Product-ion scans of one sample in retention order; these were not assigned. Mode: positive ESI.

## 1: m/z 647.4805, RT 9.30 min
Vs (over 60%) | 173.1532	117.0909	175.1325	115.1116
S (25 to 60%) | 233.1738
M (5 to 25%) | 291.2174	231.1956	115.0747	174.1546	349.2614	234.1739	176.1362	407.3078	173.1183

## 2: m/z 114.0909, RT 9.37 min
Vs (over 60%) | 114.0920
M (5 to 25%) | 114.1292
W (up to 5%) | 114.1672

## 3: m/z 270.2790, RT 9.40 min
Vs (over 60%) | 171.1391	225.0708	97.0614	124.0838	251.1965

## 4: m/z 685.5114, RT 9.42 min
Vs (over 60%) | 173.1536
S (25 to 60%) | 115.1121	231.1945	117.0904
M (5 to 25%) | 233.1733	175.1324	243.1770	214.1546	174.1575	272.1969	291.2149	185.1337	429.2831	301.2171

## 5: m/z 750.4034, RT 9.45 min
Vs (over 60%) | 709.3792
S (25 to 60%) | 710.3884	711.3788
M (5 to 25%) | 712.3867	175.1336	157.1194	693.3454	331.1528	695.3361	117.0929	694.3451	708.0133	653.3124	473.1560

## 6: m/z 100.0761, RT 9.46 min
Vs (over 60%) | 100.0773

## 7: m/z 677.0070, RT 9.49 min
Vs (over 60%) | 173.1535	117.0911	115.1118	175.1335	233.1750
S (25 to 60%) | 291.2160
M (5 to 25%) | 231.1953	174.1568	349.2596	407.3009	115.0756	101.0950	176.1342	465.3446

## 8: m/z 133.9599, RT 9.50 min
Vs (over 60%) | 123.9639
M (5 to 25%) | 106.9605	121.9690	133.9594
W (up to 5%) | 124.1162

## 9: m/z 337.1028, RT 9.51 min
Vs (over 60%) | 337.1067
S (25 to 60%) | 97.1042
M (5 to 25%) | 85.0629	215.1469	149.1378	195.1212	165.0555	322.3340	321.3028	295.1444
W (up to 5%) | 264.0477

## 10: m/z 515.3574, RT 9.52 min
Vs (over 60%) | 515.3541
S (25 to 60%) | 205.1964
M (5 to 25%) | 185.1534	207.1687	284.2975	513.3304	253.2702	315.1714	339.1241	513.2618	128.0757	204.1125	513.3893	381.7972

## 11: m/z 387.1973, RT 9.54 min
Vs (over 60%) | 387.1978
S (25 to 60%) | 385.2488
M (5 to 25%) | 96.0542	341.1848	235.1263	311.1398	249.9741	343.1592	331.1830	339.3542	327.1809	179.0646

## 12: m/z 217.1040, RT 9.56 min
Vs (over 60%) | 217.1045
M (5 to 25%) | 86.0577	189.0926

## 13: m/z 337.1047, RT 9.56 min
Vs (over 60%) | 337.1067
S (25 to 60%) | 177.1236	235.1259	335.1953	209.0857
M (5 to 25%) | 195.2067	260.1748	261.2215	128.1096	111.1100	209.1821	113.0392	291.1258	219.1106

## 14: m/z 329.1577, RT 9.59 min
Vs (over 60%) | 329.1542
M (5 to 25%) | 283.1393	327.2528	312.1787	268.3027	205.1261	240.8607	254.2497	282.2762
W (up to 5%) | 293.2115	255.9200

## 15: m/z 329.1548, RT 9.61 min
Vs (over 60%) | 329.1570
M (5 to 25%) | 115.0747	253.1433	216.0860	283.2142	294.0474	327.2588	327.1357

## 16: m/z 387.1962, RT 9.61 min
Vs (over 60%) | 387.2015
S (25 to 60%) | 385.2539
M (5 to 25%) | 313.1621	385.3130	309.1681	163.0554	324.3188	173.1182	342.1942	299.1580	323.1495	347.2082	299.1831	383.8640

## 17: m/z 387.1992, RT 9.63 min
Vs (over 60%) | 387.2031
S (25 to 60%) | 311.2295	385.2928
M (5 to 25%) | 241.1824	179.1080	385.2500	372.3163	123.0427	371.2354	98.9815	147.0629	156.0965	241.2177	245.1478

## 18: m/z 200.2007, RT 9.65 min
Vs (over 60%) | 200.1979
M (5 to 25%) | 200.1601	200.1108
W (up to 5%) | 200.3757

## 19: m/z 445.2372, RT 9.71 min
Vs (over 60%) | 445.2421
M (5 to 25%) | 399.2354	271.1127	400.2303	171.1076	82.9916	318.0887	235.1107	429.0855	183.2155	443.2394	443.2977	399.2825	273.1655

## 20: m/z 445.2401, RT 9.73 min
Vs (over 60%) | 445.2396
M (5 to 25%) | 443.3243	183.2129	389.1630	443.2259	359.0343	399.2280	123.1162	205.1209	389.1879	364.3098	341.1817	255.1535
W (up to 5%) | 400.2327

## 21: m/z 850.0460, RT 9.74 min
Vs (over 60%) | 808.0067
S (25 to 60%) | 850.0562	808.9993
M (5 to 25%) | 675.9781	173.1534	655.9711	563.9721	246.9256	227.9279	232.1923
W (up to 5%) | 233.1752	117.0939	431.9392	115.1118

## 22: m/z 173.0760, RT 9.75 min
Vs (over 60%) | 173.0771
S (25 to 60%) | 150.9316

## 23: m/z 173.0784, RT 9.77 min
Vs (over 60%) | 173.0772
M (5 to 25%) | 131.9314

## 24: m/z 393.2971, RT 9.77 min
Vs (over 60%) | 167.0307	224.0606	337.1816
S (25 to 60%) | 281.1740	336.1194	309.1346	391.1737	357.2000	327.2492	121.1009

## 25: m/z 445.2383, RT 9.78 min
Vs (over 60%) | 443.3317	399.2328	175.1090	341.1864
S (25 to 60%) | 124.0756	342.1979	183.2046	443.1602	300.0621	235.0836	281.9644	382.0208
M (5 to 25%) | 204.1151	204.1597

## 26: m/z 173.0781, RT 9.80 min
Vs (over 60%) | 173.0760
S (25 to 60%) | 155.1131
M (5 to 25%) | 150.9758

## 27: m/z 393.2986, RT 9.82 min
Vs (over 60%) | 393.3018
M (5 to 25%) | 289.1869	111.1236	224.0991	318.2903	233.2013	391.2145	290.1438

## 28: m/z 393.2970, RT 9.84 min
Vs (over 60%) | 393.2986
M (5 to 25%) | 111.0811	131.0736	123.0416	215.1651	233.1137	391.1974	125.0823	377.2655	259.1692	229.1197	217.0363	172.1139	391.3255

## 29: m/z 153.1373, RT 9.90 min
Vs (over 60%) | 125.0970

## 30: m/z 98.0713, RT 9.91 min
Vs (over 60%) | 98.0711
M (5 to 25%) | 80.9382	88.9256

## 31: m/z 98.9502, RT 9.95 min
Vs (over 60%) | 87.0039
M (5 to 25%) | 90.9485	96.0115	98.9516	97.0068	90.0114	80.9395

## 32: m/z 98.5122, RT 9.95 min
Vs (over 60%) | 87.0044
M (5 to 25%) | 97.0090	96.0084	77.9985	90.9480	88.0050
W (up to 5%) | 95.0142	86.0042	88.9510

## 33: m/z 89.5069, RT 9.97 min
Vs (over 60%) | 87.0039
M (5 to 25%) | 77.9991	88.0038

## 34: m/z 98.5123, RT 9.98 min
Vs (over 60%) | 87.0038
S (25 to 60%) | 96.0095	78.0003
M (5 to 25%) | 90.9486	97.0107	85.9408	87.9990	81.9378

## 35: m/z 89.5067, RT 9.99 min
Vs (over 60%) | 87.0050
W (up to 5%) | 78.0019	82.9987

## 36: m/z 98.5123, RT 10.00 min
Vs (over 60%) | 87.0038
S (25 to 60%) | 96.0105
M (5 to 25%) | 90.9485	88.0002	86.0071	97.0061	78.0000

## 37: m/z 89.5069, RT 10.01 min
Vs (over 60%) | 87.0042
W (up to 5%) | 77.9965

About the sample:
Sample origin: Homo sapiens
Instrument: maXis
Preparation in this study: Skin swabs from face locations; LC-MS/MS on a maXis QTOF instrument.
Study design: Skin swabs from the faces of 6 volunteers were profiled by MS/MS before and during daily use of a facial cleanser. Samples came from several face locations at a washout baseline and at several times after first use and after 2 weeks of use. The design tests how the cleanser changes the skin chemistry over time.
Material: facial skin swab
Treatment: Colgate facial cleanser
Time: day 14, 88 hours after use
Project: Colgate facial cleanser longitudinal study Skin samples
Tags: Facial cleanser, skin, temporal
